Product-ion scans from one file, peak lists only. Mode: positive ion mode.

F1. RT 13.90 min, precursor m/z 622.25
325.1197|500,338.3969|241,493.1087|201,508.3622|246,577.4176|240,603.2782|701,604.2712|999,605.2892|564,612.1099|582,613.1779|460

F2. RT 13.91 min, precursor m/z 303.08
129.1235|211,147.1383|200,171.1308|238,213.1390|384,213.7918|230,245.2023|338,284.1378|552,285.0881|999,286.2043|329,287.2709|436

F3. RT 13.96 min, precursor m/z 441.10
230.2203|280,270.2332|194,327.2103|454,328.2339|235,405.2884|200,422.1689|843,423.2616|999,424.2972|320,431.0679|686,432.0504|583

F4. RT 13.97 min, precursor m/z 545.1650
365.1796|182,413.2411|195,417.4305|182,509.3022|176,526.3191|563,527.3611|999,528.3965|451,535.1107|442,536.0668|350,537.1147|191

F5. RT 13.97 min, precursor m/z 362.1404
230.0817|245,242.1456|217,246.2362|286,272.1558|351,326.1765|383,343.2066|972,344.2347|999,345.1227|285,352.1286|361,353.0684|234

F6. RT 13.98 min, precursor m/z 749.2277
407.2090|232,633.2952|191,634.3792|172,689.3596|219,704.4692|212,730.3347|812,731.3885|999,732.3662|358,739.1506|242,740.1117|167

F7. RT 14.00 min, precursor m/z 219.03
90.0606|49,130.1568|37,132.1550|130,148.1725|171,175.1087|420,182.1679|36,200.1300|511,201.2119|999,202.2156|88,208.9871|91

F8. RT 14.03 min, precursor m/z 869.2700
525.1776|205,527.3152|281,705.0983|214,706.2755|472,808.2814|825,809.2235|232,824.4624|255,849.3256|312,850.3972|999,851.5005|434

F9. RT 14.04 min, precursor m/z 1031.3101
527.3965|103,706.1663|165,850.3090|137,867.6926|168,868.3942|248,869.3160|122,969.2834|95,970.2870|999,971.2810|286,1012.3850|181

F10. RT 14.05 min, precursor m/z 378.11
230.1487|194,243.0862|225,245.1256|177,262.2407|235,288.1843|172,345.3345|274,359.2308|999,360.2310|909,361.1404|261,371.4426|250

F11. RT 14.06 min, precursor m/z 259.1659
90.0706|202,129.0728|531,199.2120|161,222.2663|621,223.2361|139,240.1051|780,241.1308|999,242.1340|408,249.8929|465,250.7328|289

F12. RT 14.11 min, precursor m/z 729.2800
367.2045|396,453.1780|519,527.1561|436,539.2605|443,557.3822|367,625.2994|593,643.4860|345,710.2709|470,711.3776|999,712.3170|645

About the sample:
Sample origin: Bacillus
MS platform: LTQ FT
Preparation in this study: Bacterial colonies on agar sampled directly by nanospray desorption electrospray ionisation (nanoDESI) MS/MS on an LTQ FT instrument.
Run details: material: bacterial colony; method: nanoDESI LTQ FT
Study: MS/MS networking guided analysis of molecule and gene cluster families - Figure 1
MassIVE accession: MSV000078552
